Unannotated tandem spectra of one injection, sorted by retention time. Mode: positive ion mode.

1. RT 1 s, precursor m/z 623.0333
• 331.9529,6
• 351.9594,7
• 393.9693,16
• 413.9753,9
• 415.9721,8
• 455.9871,14
• 457.9810,5
• 475.9939,16
• 477.9899,28
• 540.0048,82
• 541.0099,9
• 558.0168,25
• 623.0311,100

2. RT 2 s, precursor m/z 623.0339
• 289.9396,4
• 331.9518,8
• 351.9586,6
• 393.9702,17
• 413.9756,11
• 415.9733,8
• 455.9878,12
• 457.9808,4
• 475.9925,15
• 477.9887,29
• 478.9921,4
• 540.0056,89
• 541.0083,12
• 558.0161,26
• 559.0155,4
• 623.0312,100

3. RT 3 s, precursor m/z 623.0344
• 290.9248,4
• 329.9570,4
• 331.9524,6
• 351.9587,7
• 393.9694,16
• 395.9666,4
• 413.9746,6
• 415.9718,12
• 455.9867,14
• 457.9846,5
• 475.9903,17
• 477.9901,27
• 478.9864,4
• 540.0060,88
• 541.0091,8
• 558.0168,28
• 623.0325,100

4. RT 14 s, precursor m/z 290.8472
• 72.0421,5
• 84.0797,5
• 86.0953,20
• 87.0988,5
• 122.9233,11
• 128.1050,40
• 129.1084,6
• 145.1321,100
• 146.1337,8

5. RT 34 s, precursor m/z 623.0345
• 289.9436,4
• 331.9518,7
• 351.9554,4
• 353.9536,4
• 393.9699,15
• 413.9770,9
• 415.9715,7
• 455.9882,13
• 457.9851,4
• 475.9919,14
• 477.9893,30
• 540.0063,76
• 541.0072,10
• 558.0158,23
• 623.0311,100

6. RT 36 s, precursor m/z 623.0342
• 289.9427,6
• 291.9376,4
• 331.9530,8
• 333.9459,4
• 351.9592,6
• 353.9536,4
• 393.9697,18
• 413.9781,12
• 415.9710,11
• 455.9874,19
• 457.9802,4
• 475.9939,16
• 477.9877,31
• 540.0054,95
• 541.0139,9
• 558.0161,27
• 623.0326,100

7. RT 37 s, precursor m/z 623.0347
• 125.9895,4
• 289.9438,5
• 331.9543,7
• 351.9596,4
• 393.9714,12
• 413.9781,7
• 415.9708,13
• 455.9842,12
• 457.9832,5
• 475.9919,15
• 477.9883,25
• 478.9879,4
• 540.0061,83
• 541.0059,9
• 558.0152,25
• 623.0316,100

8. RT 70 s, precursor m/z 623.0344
• 125.9901,4
• 289.9427,7
• 331.9516,7
• 333.9483,4
• 351.9596,7
• 353.9560,4
• 393.9713,14
• 395.9659,6
• 413.9752,11
• 415.9736,15
• 455.9860,13
• 457.9846,5
• 475.9923,23
• 477.9892,37
• 478.9950,4
• 540.0056,99
• 541.0071,8
• 558.0175,35
• 559.0189,4
• 623.0324,100

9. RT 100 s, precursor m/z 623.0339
• 331.9534,7
• 351.9607,7
• 393.9693,16
• 413.9750,10
• 415.9720,10
• 455.9899,13
• 457.9821,4
• 475.9935,15
• 477.9901,25
• 478.9890,5
• 540.0063,82
• 541.0090,8
• 558.0151,25
• 559.0212,5
• 623.0320,100

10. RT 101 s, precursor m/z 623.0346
• 331.9500,6
• 333.9484,4
• 351.9589,6
• 393.9712,14
• 413.9740,10
• 415.9731,8
• 455.9883,16
• 475.9918,14
• 477.9897,33
• 540.0049,87
• 541.0074,10
• 558.0157,29
• 623.0321,100

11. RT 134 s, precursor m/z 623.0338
• 289.9397,4
• 331.9536,8
• 351.9615,9
• 393.9691,11
• 413.9765,9
• 415.9715,12
• 455.9853,19
• 457.9774,4
• 475.9948,14
• 477.9881,29
• 540.0049,76
• 541.0087,10
• 558.0184,25
• 623.0312,100

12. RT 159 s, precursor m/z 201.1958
• 69.0702,17
• 86.0944,100
• 87.0978,5
• 140.9636,6
• 176.9802,11

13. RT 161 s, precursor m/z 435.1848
• 70.0606,5
• 84.0805,8
• 237.1680,11
• 287.1097,6
• 347.0736,5
• 361.1457,47
• 374.8098,5
• 435.1846,100

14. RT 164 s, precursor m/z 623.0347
• 291.9371,4
• 331.9536,8
• 351.9598,5
• 373.9637,4
• 393.9703,14
• 413.9774,14
• 415.9697,11
• 455.9860,18
• 457.9844,4
• 475.9934,24
• 477.9892,30
• 540.0060,100
• 541.0095,11
• 558.0172,23
• 623.0311,96

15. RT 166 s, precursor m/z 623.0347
• 289.9419,5
• 331.9540,7
• 351.9594,4
• 393.9706,14
• 413.9760,11
• 415.9713,13
• 455.9847,15
• 457.9864,4
• 475.9934,17
• 477.9882,29
• 540.0042,73
• 541.0118,6
• 558.0152,20
• 623.0312,100

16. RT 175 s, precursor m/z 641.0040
• 351.1249,62
• 392.1817,57
• 411.2251,50
• 602.0347,65
• 639.2451,50
• 639.3037,100

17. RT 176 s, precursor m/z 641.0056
• 288.0778,37
• 589.1942,37
• 602.0182,59
• 639.2831,100

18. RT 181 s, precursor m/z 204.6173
• 77.0372,11
• 79.0526,6
• 95.0584,85
• 103.0543,9
• 105.0680,12
• 107.0477,100
• 112.0880,9
• 133.0634,33
• 135.0172,8
• 182.9843,5

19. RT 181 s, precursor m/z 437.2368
• 72.0805,9
• 86.0961,6
• 87.0975,6
• 110.0737,7
• 120.0814,8
• 129.1042,6
• 136.0264,6
• 140.0681,6
• 180.1017,6
• 183.0688,6
• 257.1232,12
• 277.1317,7
• 437.2341,100

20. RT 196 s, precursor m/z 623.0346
• 331.9525,5
• 349.9653,5
• 351.9585,4
• 393.9692,14
• 413.9773,10
• 415.9717,7
• 455.9842,12
• 457.9822,7
• 475.9924,16
• 477.9880,30
• 540.0049,75
• 541.0062,9
• 558.0162,23
• 623.0311,100

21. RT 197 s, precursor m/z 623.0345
• 331.9547,7
• 351.9604,6
• 393.9702,14
• 413.9763,11
• 415.9698,9
• 455.9860,15
• 457.9857,5
• 475.9914,16
• 477.9910,25
• 478.9857,4
• 540.0066,77
• 541.0074,8
• 558.0164,23
• 559.0169,5
• 623.0313,100

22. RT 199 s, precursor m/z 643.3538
• 72.0812,6
• 181.0896,5
• 325.1839,5
• 327.2119,4
• 343.1935,4
• 602.0132,7
• 622.0283,4
• 641.2892,4
• 643.3509,100

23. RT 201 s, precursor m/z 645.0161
• 301.1112,27
• 410.4404,24
• 417.2147,27
• 489.2611,23
• 569.2227,22
• 581.7873,23
• 588.7382,23
• 602.0234,26
• 628.2620,24
• 643.3476,86
• 645.0163,100

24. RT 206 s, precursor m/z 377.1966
• 110.0718,19
• 120.0775,18
• 127.0778,20
• 130.0626,23
• 231.1464,21
• 248.1138,24
• 263.1380,41
• 271.1227,21
• 321.2011,22
• 330.9284,21
• 334.8878,22
• 345.1360,29
• 346.1466,24
• 377.1926,100

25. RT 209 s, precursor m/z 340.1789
• 84.0811,44
• 164.0701,39
• 205.0149,45
• 231.1502,32
• 238.1005,28
• 323.1672,31
• 337.6607,40
• 340.1753,100

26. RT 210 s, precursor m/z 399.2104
• 86.0941,7
• 126.0905,5
• 175.0855,5
• 188.9178,6
• 274.0914,10
• 296.8718,6
• 352.6723,6
• 353.1448,6
• 355.1108,6
• 365.1441,7
• 393.2136,6
• 396.1988,11
• 396.6980,13
• 397.1427,5
• 397.2014,7
• 399.2088,100

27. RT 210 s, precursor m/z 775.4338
• 141.0528,1
• 157.0833,2
• 178.1134,1
• 381.1319,1
• 381.3461,1
• 560.4128,1
• 594.7582,1
• 766.6035,1
• 775.4303,100

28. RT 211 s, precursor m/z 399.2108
• 85.0104,12
• 99.9857,13
• 115.9611,24
• 126.0895,13
• 166.0836,12
• 217.1180,13
• 227.0596,12
• 234.1176,12
• 255.9269,11
• 265.1638,13
• 266.1157,13
• 315.1616,17
• 353.1503,12
• 384.1478,17
• 396.2068,20
• 396.7025,19
• 399.2064,100

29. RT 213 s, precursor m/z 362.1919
• 90.0625,7
• 185.0463,8
• 209.0448,7
• 227.0575,18
• 245.0652,14
• 263.0782,10
• 321.9866,7
• 362.1920,100

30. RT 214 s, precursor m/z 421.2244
• 136.0709,2
• 166.0841,2
• 233.0757,2
• 245.0751,2
• 278.1014,2
• 295.1916,2
• 349.0960,2
• 397.2055,2
• 399.1579,2
• 418.2150,13
• 418.7183,9
• 419.1536,2
• 419.2192,2
• 419.2847,2
• 421.2223,100

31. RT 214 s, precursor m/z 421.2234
• 77.0386,2
• 112.0925,2
• 136.0736,3
• 149.0570,2
• 166.0864,3
• 180.0484,5
• 180.0998,3
• 205.0861,3
• 208.0926,2
• 213.0884,2
• 235.1473,3
• 263.1120,3
• 308.1479,3
• 321.1265,3
• 346.1190,4
• 347.1106,2
• 352.9997,2
• 361.1043,5
• 393.2048,3
• 394.9977,2
• 395.1599,3
• 396.1992,10
• 405.2034,3
• 417.4268,2
• 418.2134,16
• 418.7159,19
• 419.2147,6
• 419.2877,3
• 421.2223,100

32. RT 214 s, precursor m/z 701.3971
• 177.1153,2
• 213.1221,3
• 313.1606,2
• 508.1740,2
• 564.4529,2
• 602.0503,4
• 640.2783,2
• 644.0099,5
• 701.3944,100

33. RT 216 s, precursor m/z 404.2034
• 83.0815,4
• 128.1123,4
• 132.0999,4
• 194.0657,4
• 196.1253,4
• 250.1164,6
• 275.1782,4
• 278.1043,4
• 357.6731,5
• 401.1992,7
• 404.2005,100

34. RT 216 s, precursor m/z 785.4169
• 331.1606,4
• 397.0659,5
• 459.2141,3
• 583.2686,4
• 785.4128,100

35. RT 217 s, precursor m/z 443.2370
• 70.0632,1
• 86.0944,2
• 89.0558,1
• 133.0850,2
• 136.0728,3
• 180.1012,2
• 187.1236,1
• 207.1368,1
• 210.1093,2
• 236.1350,1
• 237.2232,1
• 263.0701,1
• 299.1394,2
• 317.1497,1
• 322.2164,2
• 326.1421,1
• 328.7097,1
• 357.1784,1
• 418.2302,1
• 440.2267,15
• 440.7307,15
• 441.2281,4
• 443.2365,100

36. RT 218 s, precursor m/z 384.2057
• 107.0856,5
• 126.0881,5
• 133.0834,6
• 180.1001,6
• 232.9308,6
• 283.1143,6
• 295.1851,5
• 310.0564,5
• 324.1017,5
• 331.0468,6
• 381.6911,10
• 382.2039,6
• 384.2025,100

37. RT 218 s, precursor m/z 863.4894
• 90.9778,4
• 180.1002,3
• 264.1020,3
• 702.8569,4
• 716.8223,2
• 771.2872,3
• 859.3846,11
• 860.3677,5
• 861.4008,5
• 863.4858,100

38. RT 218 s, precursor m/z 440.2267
• 89.0600,11
• 111.0426,8
• 166.0818,7
• 168.0976,8
• 180.1026,13
• 229.1503,10
• 253.1107,6
• 297.0258,7
• 317.1480,10
• 320.1320,7
• 329.0654,8
• 347.1273,7
• 361.1837,8
• 367.1721,8
• 393.2031,8
• 406.0440,6
• 437.2445,9
• 440.2263,100

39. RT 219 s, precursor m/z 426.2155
• 166.0816,4
• 180.0991,7
• 268.0307,3
• 279.2401,3
• 283.1207,3
• 299.1035,4
• 305.1858,4
• 364.2482,3
• 396.1465,3
• 423.2025,5
• 423.2714,3
• 423.7225,7
• 424.1958,3
• 426.2133,100

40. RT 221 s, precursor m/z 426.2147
• 70.0623,4
• 112.0867,4
• 126.0892,6
• 144.8997,4
• 164.1079,4
• 180.1003,100
• 181.1027,13
• 210.1089,6
• 244.1297,4
• 279.0212,5
• 305.1845,7
• 336.1594,4
• 349.1019,4
• 368.0746,10
• 383.1626,4
• 386.0358,4
• 424.1347,4
• 424.2771,5
• 426.2138,33

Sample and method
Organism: Homo sapiens
Mass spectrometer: maXis
Preparation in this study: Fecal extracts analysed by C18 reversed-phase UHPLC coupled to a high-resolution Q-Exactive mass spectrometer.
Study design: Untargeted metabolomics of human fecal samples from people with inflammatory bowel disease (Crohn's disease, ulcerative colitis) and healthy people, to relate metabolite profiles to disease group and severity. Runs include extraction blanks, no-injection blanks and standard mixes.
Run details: clinical group: Crohn's disease; material: feces
Dataset: IBD Severity Part 2 Human Samples
